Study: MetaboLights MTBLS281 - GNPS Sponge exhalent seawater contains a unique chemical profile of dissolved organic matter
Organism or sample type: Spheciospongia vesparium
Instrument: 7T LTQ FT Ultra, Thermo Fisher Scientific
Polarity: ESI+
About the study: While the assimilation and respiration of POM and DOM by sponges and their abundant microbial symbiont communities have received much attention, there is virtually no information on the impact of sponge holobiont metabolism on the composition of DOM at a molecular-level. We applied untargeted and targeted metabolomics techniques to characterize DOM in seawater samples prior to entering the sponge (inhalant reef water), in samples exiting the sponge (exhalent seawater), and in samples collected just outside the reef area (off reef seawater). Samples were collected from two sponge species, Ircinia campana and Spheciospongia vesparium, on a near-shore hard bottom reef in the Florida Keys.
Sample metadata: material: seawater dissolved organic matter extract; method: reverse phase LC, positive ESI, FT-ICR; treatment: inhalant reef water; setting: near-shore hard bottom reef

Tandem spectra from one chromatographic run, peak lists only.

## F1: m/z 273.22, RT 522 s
# large (>15%)
99.9804, 255.0575, 227.1364, 229.0735, 214.1357
# small (<15%)
256.1033, 213.1414, 228.1521, 245.1385, 263.8042, 230.1271, 258.1027, 146.1407, 137.9576, 231.0705, 243.2251, 236.9817

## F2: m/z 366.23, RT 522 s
# large (>15%)
348.1416, 349.1359, 320.1979
# small (<15%)
347.2558, 330.1301, 322.1672, 321.1053, 306.0912, 334.1273, 330.9859, 302.1567, 304.1545, 292.0394, 338.2583, 335.0045, 319.2114, 305.1963, 336.1970

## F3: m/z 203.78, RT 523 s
# large (>15%)
186.0356, 185.0207, 126.0902, 162.0218, 161.0348, 174.9871, 176.1321, 167.9540, 146.9998
# small (<15%)
186.9615, 158.9444, 189.1236, 157.0173, 148.0253, 144.1443, 128.1183, 156.0404, 145.0190

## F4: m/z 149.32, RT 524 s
# large (>15%)
130.9106, 120.9724, 102.9602, 104.9391, 108.0881, 106.9869, 121.9498
# small (<15%)
132.9093, 103.9878, 78.9205, 90.9555, 131.9521

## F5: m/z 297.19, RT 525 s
# large (>15%)
237.1724, 236.1427, 279.1691
# small (<15%)
278.2449, 280.0359, 251.1718

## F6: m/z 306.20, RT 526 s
# large (>15%)
288.0892, 262.1674, 289.0873, 232.1173, 246.0874, 260.1198
# small (<15%)
189.1101, 270.2008, 287.0849, 273.9120, 275.0105, 247.0420, 175.1708, 207.0112, 248.1974, 264.1355, 278.0370, 176.0867

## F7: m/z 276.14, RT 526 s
# large (>15%)
258.1001, 230.1764, 232.0655
# small (<15%)
258.9421, 176.1160, 244.2666, 216.0642, 247.9991, 220.1569, 202.0630, 161.9716, 214.0927, 189.0835, 233.9947, 188.2350, 266.8089, 246.1355, 240.0965

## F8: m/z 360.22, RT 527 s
# large (>15%)
342.1677, 343.1285, 324.1879, 314.1457
# small (<15%)
316.1501, 216.2026, 341.2455, 298.2403, 300.1542, 327.9105, 315.2840, 317.1013, 325.1101, 299.2581, 331.1800, 332.0608, 284.1507, 288.1908

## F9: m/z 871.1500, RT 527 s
# large (>15%)
853.0585, 852.2244, 826.2973
# small (<15%)
835.2397, 827.5391, 834.6704, 849.2898, 604.6459, 791.0102, 803.0467, 771.9208, 854.5325, 798.8713, 790.0024, 836.1223, 861.7316, 816.3921, 833.0529

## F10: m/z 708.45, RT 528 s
# large (>15%)
690.1411, 691.0963, 664.3389
# small (<15%)
672.8937, 689.5182, 665.3585, 647.1523, 671.7777, 646.1560, 672.2872, 692.1313, 699.1332, 508.1198, 438.1042, 678.4711, 692.9129, 634.3848, 699.7717

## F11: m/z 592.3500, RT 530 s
# large (>15%)
574.2023, 575.2450, 532.3094, 374.2045, 556.1428, 304.2229, 533.2994, 548.2457, 557.0038, 234.1245
# small (<15%)
376.2624, 276.2121, 549.2881, 531.1784, 530.2618, 560.3338, 561.6751, 305.0819

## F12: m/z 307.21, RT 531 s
# large (>15%)
289.1761, 189.0808, 190.1052, 99.9970, 290.0914, 288.2039
# small (<15%)
263.1646, 248.0985, 261.1078, 207.0938, 247.1127, 246.0666, 262.0735, 171.0233, 147.0540, 275.1328, 271.1773, 279.0818

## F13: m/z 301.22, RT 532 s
# large (>15%)
283.1386, 200.0944, 242.1996, 284.0986
# small (<15%)
144.0691, 255.1080, 256.8801, 258.1489, 247.1248, 285.2484, 182.0614, 265.1755, 100.0673, 273.0486, 256.0807, 292.1969, 224.0394, 282.2228

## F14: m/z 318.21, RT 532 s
# large (>15%)
300.1810, 272.1266, 301.0419, 274.0529
# small (<15%)
308.8398, 256.1618, 273.1082, 258.1458, 282.0891, 232.1730, 244.0803, 216.1538, 290.1338, 204.1225, 148.1317, 282.8872, 259.1046, 246.1793

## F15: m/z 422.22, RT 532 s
# large (>15%)
404.1941, 386.1974, 405.1339, 376.1681, 378.1772
# small (<15%)
403.1957, 368.1616, 362.2548, 377.1607, 360.2209, 390.2248, 379.2047, 216.1177, 192.1430, 364.1507, 359.2597, 394.0177, 363.1662

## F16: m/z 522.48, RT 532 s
# large (>15%)
504.1150, 505.1816, 486.1034
# small (<15%)
487.0160, 478.1410, 479.0571, 460.2056, 490.0763, 477.2298, 506.2309, 512.7284, 461.1616, 476.2511, 449.9857, 446.1142, 490.7330, 394.8988, 406.1530

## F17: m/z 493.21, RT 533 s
# large (>15%)
247.0549, 475.1051, 229.1927
# small (<15%)
476.1705, 449.1220, 457.1509, 448.0522, 458.1102, 431.0742

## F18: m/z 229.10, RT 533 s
# large (>15%)
229.1039, 211.0607, 168.0937, 201.0072, 186.0804, 168.9991, 98.9245, 186.9579
# small (<15%)
211.9371, 166.9842, 184.0279, 194.9928, 210.0756, 193.1186, 150.9534, 127.0191, 152.1054, 185.0212

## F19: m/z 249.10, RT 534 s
# large (>15%)
231.0881, 230.0999
# small (<15%)
229.1091

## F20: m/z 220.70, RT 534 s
# large (>15%)
202.1409, 203.0301
# small (<15%)
174.0836, 175.0289, 177.9689, 193.0772, 177.0481, 192.0284

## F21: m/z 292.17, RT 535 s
# large (>15%)
274.1835, 245.9792, 247.0986
# small (<15%)
257.0412, 275.0245, 248.2014, 264.0169, 232.0625, 273.1568, 256.0669, 206.0842, 229.1551, 230.1705, 218.1792, 262.1096

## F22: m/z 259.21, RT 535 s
# large (>15%)
127.9846, 240.9751, 242.0656, 199.9995, 124.9689
# small (<15%)
182.0760, 213.0672, 231.0557, 113.9117, 224.0379, 214.2719, 215.0704, 199.0253, 218.0409, 216.1510, 240.0442, 203.0539, 244.9990

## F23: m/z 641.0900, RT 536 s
# large (>15%)
623.1514, 622.2177, 596.2227, 605.1174, 631.5394, 597.2501
# small (<15%)
623.9416, 604.1665, 579.3842, 587.1765, 578.2488, 580.3766, 632.1911, 595.1711, 608.2078, 620.3441, 502.2661, 569.1133

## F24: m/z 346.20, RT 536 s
# large (>15%)
328.0630, 329.0910, 300.1724, 302.1874, 284.1322
# small (<15%)
310.1251, 318.1554, 311.1268, 301.0613, 272.1822, 286.1609, 336.9350, 248.0139, 281.9963, 274.2172, 246.0343, 327.1514, 216.0373

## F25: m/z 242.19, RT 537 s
# large (>15%)
224.1122
# small (<15%)
182.1327, 210.0561, 198.1167, 225.0443

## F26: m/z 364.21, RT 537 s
# large (>15%)
346.1494, 347.1468, 345.2129, 318.2203
# small (<15%)
320.2517, 328.1349, 319.1909, 332.0932, 300.1834, 290.1799, 304.1474, 302.1182, 306.2058, 329.0837, 321.1971, 206.1859, 354.7715, 247.0299

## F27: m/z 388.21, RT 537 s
# large (>15%)
370.0765, 371.0840, 344.1520
# small (<15%)
342.1962, 360.2469, 352.1447, 328.1659, 326.1505, 314.2540, 358.1799, 379.1433, 345.1853

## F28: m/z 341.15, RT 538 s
# large (>15%)
296.1021, 323.0869, 99.9852, 322.1267, 324.0522, 297.0761, 295.0797
# small (<15%)
278.1551, 305.1729, 280.1089, 311.1667, 281.0638, 313.0275, 266.1143, 253.1385, 309.0781, 331.9088, 282.1846

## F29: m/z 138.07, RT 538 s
# large (>15%)
119.9234, 109.9792, 121.0476
# small (<15%)
116.9551, 106.1432, 68.9608, 111.0407, 81.8776, 55.0249

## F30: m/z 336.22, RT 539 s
# large (>15%)
318.1760, 300.1694, 290.1790
# small (<15%)
292.1378, 319.2145, 272.1066, 276.1710, 289.1674, 246.1767, 274.2008, 262.1169

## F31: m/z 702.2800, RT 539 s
# large (>15%)
684.1166, 685.1887
# small (<15%)
658.2769, 666.3093, 683.2847, 667.0885, 656.2314, 672.2707, 693.3478, 622.3123, 556.2894, 675.3311, 672.9694, 671.3866, 640.2744, 598.2292, 468.3530, 641.7931

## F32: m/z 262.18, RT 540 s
# large (>15%)
244.1810, 216.1190, 193.0982
# small (<15%)
174.0946, 245.0956, 218.1745, 145.9849, 147.0973, 168.1372, 206.2355, 202.1801, 220.0908, 175.0401, 234.0930, 230.0382, 188.1254, 226.1332

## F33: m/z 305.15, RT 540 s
# large (>15%)
287.0817
# small (<15%)
269.0956, 286.1394, 261.1783, 288.1046

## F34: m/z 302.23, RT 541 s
# large (>15%)
284.0411, 256.0729, 287.1469, 285.0430
# small (<15%)
258.1251, 239.0541, 274.0640, 257.1856, 244.1049, 242.1506, 259.0444, 260.2505, 266.1292, 112.0774, 143.0487, 269.9673, 115.9975, 142.1169

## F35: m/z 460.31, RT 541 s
# large (>15%)
415.1554, 442.2241, 443.1298, 424.1650
# small (<15%)
416.1890, 425.0132, 380.0969, 398.2195, 428.1852, 414.2085, 417.2452, 441.1730, 429.0254, 397.1089, 176.9660, 399.0630, 327.1461

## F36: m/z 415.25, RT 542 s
# large (>15%)
397.1892, 398.2211, 371.0948, 132.9957
# small (<15%)
379.2074, 369.0059, 396.6625, 221.0680, 353.0971, 370.1678, 380.3581, 354.2245, 387.2092, 372.3267, 327.1640, 388.2771, 177.0860, 309.1123

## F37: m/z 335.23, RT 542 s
# large (>15%)
317.1608, 318.1544, 289.0500
# small (<15%)
290.1663, 211.1145, 291.0201, 300.1817, 292.1154, 307.2638, 225.1573, 274.1787, 264.2903, 183.1472, 303.1773, 262.0344, 299.0404, 275.1226, 248.0244

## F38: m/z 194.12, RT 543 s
# large (>15%)
175.9407, 147.9867
# small (<15%)
166.0375

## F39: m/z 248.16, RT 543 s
# large (>15%)
230.1049, 162.1046, 231.0214, 202.0563
# small (<15%)
204.0891, 220.0891, 188.0532, 206.0857, 192.1940, 204.9897, 179.0798, 213.0549, 178.1613, 203.0200, 160.1462, 218.2493, 216.1244, 174.2156

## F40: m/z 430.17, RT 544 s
# large (>15%)
412.1190, 413.0790, 386.1976, 411.2363, 394.1279
# small (<15%)
384.1555, 385.1334, 368.2644, 395.0698, 370.2643, 402.1306, 369.0362, 387.2519, 398.2052, 420.7247, 400.1948, 366.1880, 377.1165

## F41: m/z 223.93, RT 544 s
# large (>15%)
168.0291, 206.0711, 205.0626, 164.0738, 178.0426
# small (<15%)
177.0436, 206.9564, 195.9688, 179.0062, 192.0039, 163.0650, 164.9721, 195.1492, 181.1655, 180.0777, 182.1240, 167.0340, 121.1137

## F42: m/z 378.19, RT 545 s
# large (>15%)
360.1824, 361.1688
# small (<15%)
334.1815, 359.2622, 332.1309, 342.1473, 316.2039, 333.1197, 290.1191, 343.0766

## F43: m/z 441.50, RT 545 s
# large (>15%)
423.1317, 424.1183, 397.1619, 405.1177
# small (<15%)
406.0783, 396.0925, 398.1441, 395.0450, 425.1768, 380.1261, 412.3680, 411.3909, 382.1135, 381.1142, 387.0811, 379.1665, 409.2393, 378.0631

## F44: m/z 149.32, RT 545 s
# large (>15%)
130.9992, 120.8768, 131.9453, 93.0172, 105.0099
# small (<15%)
106.8786, 134.0026, 116.1133, 120.0244, 78.9651, 100.9568, 122.9602

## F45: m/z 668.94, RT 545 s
# large (>15%)
650.2530, 651.1857, 633.0539, 625.2128
# small (<15%)
606.1870, 624.2388, 652.1152, 632.3085, 607.3447, 609.2128, 636.1307, 615.1393, 621.8389, 623.2328, 638.1080, 580.3836, 659.6009, 588.1786

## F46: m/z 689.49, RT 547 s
# large (>15%)
671.1934, 672.1344, 645.1635, 653.1122
# small (<15%)
654.2269, 646.1226, 627.2212, 659.0353, 628.7668, 626.1533, 643.2930, 586.5370, 607.0562, 559.5994, 572.9982, 644.1177, 589.1318, 614.7560

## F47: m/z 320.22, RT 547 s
# large (>15%)
302.0733, 260.1800, 274.1518
# small (<15%)
303.0586, 276.2351, 258.0924, 284.2343, 288.0590, 242.1011, 246.2085, 292.1482, 232.1390, 203.9898, 205.9804, 285.1435, 248.1533

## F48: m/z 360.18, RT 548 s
# large (>15%)
342.1954
# small (<15%)
316.1165, 324.2172, 343.1243, 360.1795, 314.1632, 298.1766, 341.1560, 147.9870, 278.2184, 300.1572, 147.0302, 332.2296, 254.3090, 315.1539

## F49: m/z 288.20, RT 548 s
# large (>15%)
270.0776, 150.0661, 271.0667, 244.1254, 242.1183
# small (<15%)
228.0554, 260.0444, 279.0623, 252.1034, 243.1899, 217.9990, 232.1741, 258.1503, 226.0986, 245.2651, 188.0999, 204.1200, 216.1973

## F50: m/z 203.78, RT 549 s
# large (>15%)
185.9802, 184.9735, 126.0391, 175.0200, 176.0963, 162.1408, 167.9819
# small (<15%)
158.0482, 160.0223, 159.1350, 171.9853, 187.8925, 128.1667, 187.0707, 174.0774, 156.9832, 161.1311, 147.1268

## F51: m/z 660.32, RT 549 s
# large (>15%)
642.1294, 643.1358, 625.1613, 624.5178, 616.3063
# small (<15%)
623.9849, 597.2161, 598.0984, 599.1510, 650.6516, 617.2745, 651.7365, 637.7940, 615.3299, 630.1979, 641.3763, 629.3992, 628.7680

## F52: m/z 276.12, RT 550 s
# large (>15%)
258.1576, 244.1075, 259.0705, 230.0610, 232.0382
# small (<15%)
227.0280, 248.2603, 216.1232, 214.0588, 231.2255, 217.1867, 204.0503, 220.0683, 176.0644, 240.2103, 190.1277, 206.1030, 234.1061

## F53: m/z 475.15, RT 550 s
# large (>15%)
457.1154, 456.1834, 458.1317, 429.1798, 413.1780
# small (<15%)
431.1956, 430.3443, 439.0020, 414.1393, 438.2978, 412.1986, 343.0796, 465.4805, 439.9554, 415.0692, 428.0926, 432.2753, 416.2310

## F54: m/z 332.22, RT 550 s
# large (>15%)
314.1278, 315.0760, 288.0545, 246.1567
# small (<15%)
272.0066, 286.1090, 296.1390, 322.8849, 304.0938, 287.0904, 270.1192, 300.2673, 274.1077, 244.1511, 289.1693, 290.1969, 297.0210, 317.0376

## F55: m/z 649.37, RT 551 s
# large (>15%)
631.2493, 632.2177, 613.1449, 605.0733
# small (<15%)
569.2811, 599.2755, 595.3841, 614.0823, 606.3758, 603.1094, 604.2341, 587.2307, 617.0306, 590.1584, 640.8692, 619.1997, 588.2853, 594.5214

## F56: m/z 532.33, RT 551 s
# large (>15%)
370.2653, 514.1715, 430.2668, 515.0643, 400.3531, 371.3504
# small (<15%)
431.2571, 496.2448, 401.4041, 488.2593, 497.1819, 472.1649, 414.2660, 500.1679, 470.2353, 502.2527, 522.9689, 489.1776

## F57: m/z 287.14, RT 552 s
# large (>15%)
270.1199, 269.0554, 243.0593
# small (<15%)
268.2094, 226.0760, 259.2145, 241.0288, 241.9331, 277.8935, 244.2476, 250.0562, 254.9429, 245.1565

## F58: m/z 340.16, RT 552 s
# large (>15%)
208.0874, 322.0991, 250.0409, 280.1038, 294.1469, 323.0118
# small (<15%)
304.1127, 321.2626, 296.1374, 278.0881, 295.0648, 310.2319, 266.0845, 305.1268, 281.1531, 283.9921, 312.1307, 308.0964

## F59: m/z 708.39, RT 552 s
# large (>15%)
690.1791, 691.0449
# small (<15%)
699.4348, 671.9578, 664.2940, 663.6245, 698.7875, 654.2191, 646.2802, 673.3259, 620.3743, 676.0679, 661.8658, 636.1284, 665.2514, 678.2947, 686.2272, 649.1497

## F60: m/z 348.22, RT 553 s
# large (>15%)
330.1394, 316.1790, 331.0373, 288.1623, 302.2087, 304.2632
# small (<15%)
298.1784, 270.2611, 312.2028, 329.2140, 286.2169, 313.0911, 317.1924, 260.3248, 303.1359, 274.1965, 305.1214, 289.1737

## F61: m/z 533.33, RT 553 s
# large (>15%)
370.2447, 371.2265, 515.2180, 430.2841, 431.3457, 516.1532, 400.2866, 401.2209
# small (<15%)
489.1794, 514.4308, 372.2197, 497.1722, 471.2120, 473.2117, 490.1931, 402.3103, 472.2278, 498.1745

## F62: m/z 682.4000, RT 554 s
# large (>15%)
664.1369, 665.1360, 638.1953, 646.1861
# small (<15%)
620.1849, 672.9827, 622.1204, 647.1901, 602.3043, 567.3115, 565.6462, 618.2190, 639.2229, 650.1685, 657.4711, 521.0768, 535.2869, 548.4318

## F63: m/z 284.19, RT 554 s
# large (>15%)
224.1053, 266.1068
# small (<15%)
267.0852, 238.0817, 248.0951, 240.0835, 275.0448, 251.9218, 210.1344, 256.1080, 242.1593, 249.1942, 225.1040, 239.0859

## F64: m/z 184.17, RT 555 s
# large (>15%)
166.0110, 137.0951, 155.0656, 123.9818, 141.9522, 80.9826, 167.0384
# small (<15%)
82.9149, 156.0659, 95.0310, 142.8172, 97.1203, 149.1621, 152.1282, 124.9098, 86.0329, 102.0561, 122.8747

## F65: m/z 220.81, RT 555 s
# large (>15%)
202.0324, 203.0627, 177.0781, 192.0250, 193.0411, 175.0667, 174.0457
# small (<15%)
179.1167, 178.0632, 176.0471, 149.1329, 191.0234, 187.9350, 150.0056, 164.0218, 204.0230, 197.8612, 146.0477

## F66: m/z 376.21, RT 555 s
# large (>15%)
358.1427, 359.1107
# small (<15%)
332.1478, 357.2091, 330.1383, 331.1213, 316.1696, 314.1997, 333.0883, 339.9858, 366.8431, 341.1149, 312.2747, 347.2396, 258.1784, 317.0742, 313.2629, 348.1126

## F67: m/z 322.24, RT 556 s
# large (>15%)
304.1597, 276.1824, 262.1055
# small (<15%)
286.1829, 278.1323, 305.1411, 252.1043, 254.1971, 290.0701, 287.0700, 260.0591, 294.0377, 234.1703, 258.1381, 277.1587

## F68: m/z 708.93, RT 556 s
# large (>15%)
690.1732, 691.1290, 672.2562, 665.3200
# small (<15%)
664.0726, 673.3393, 647.1570, 678.3322, 646.1719, 677.7035, 676.2617, 587.9224, 619.2162, 677.1566, 666.2474, 699.9959, 540.2548, 422.7405

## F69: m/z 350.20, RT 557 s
# large (>15%)
220.1236, 332.1553, 306.1224
# small (<15%)
304.1066, 333.0050, 331.2239, 274.1206, 221.1528, 314.1621, 288.1505, 178.1541, 307.1565, 305.2155, 289.9992, 286.2042, 318.1646, 322.1767, 176.0995

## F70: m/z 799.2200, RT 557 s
# large (>15%)
781.0871, 763.9660, 763.1753, 755.2314, 737.0541, 781.7443
# small (<15%)
754.1723, 780.1937, 758.8177, 745.6982, 777.6041, 766.9765, 735.0953, 666.2957, 658.7015, 747.0051, 745.0476, 753.0657

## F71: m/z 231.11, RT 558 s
# large (>15%)
213.0578, 187.0058, 215.9675
# small (<15%)
203.1162, 184.9539, 201.2047, 186.0187, 198.0998, 214.1443, 171.0171, 172.0687, 188.9308

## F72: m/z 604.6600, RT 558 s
# large (>15%)
587.1459, 586.1219, 569.0699, 561.0588, 560.1929, 542.2137, 568.1829
# small (<15%)
595.3451, 524.0594, 543.3185, 558.2048, 577.2081, 551.1956, 575.4219, 532.2764, 550.4686, 559.2113, 545.2832

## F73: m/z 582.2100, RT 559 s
# large (>15%)
564.1841, 565.1534, 563.2550, 538.3145, 546.1264
# small (<15%)
546.9530, 537.3010, 520.1859, 536.1571, 551.2521, 539.2239, 572.5609, 573.3681, 521.2609, 558.9731, 528.0750, 553.0732, 528.6707

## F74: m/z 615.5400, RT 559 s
# large (>15%)
597.1498, 598.1124, 579.1910, 571.1990
# small (<15%)
572.1955, 580.2647, 606.2432, 570.2806, 553.2567, 585.2112, 554.3448, 569.6158, 561.8560, 535.1833, 599.3022, 551.0965, 583.2793, 500.2490
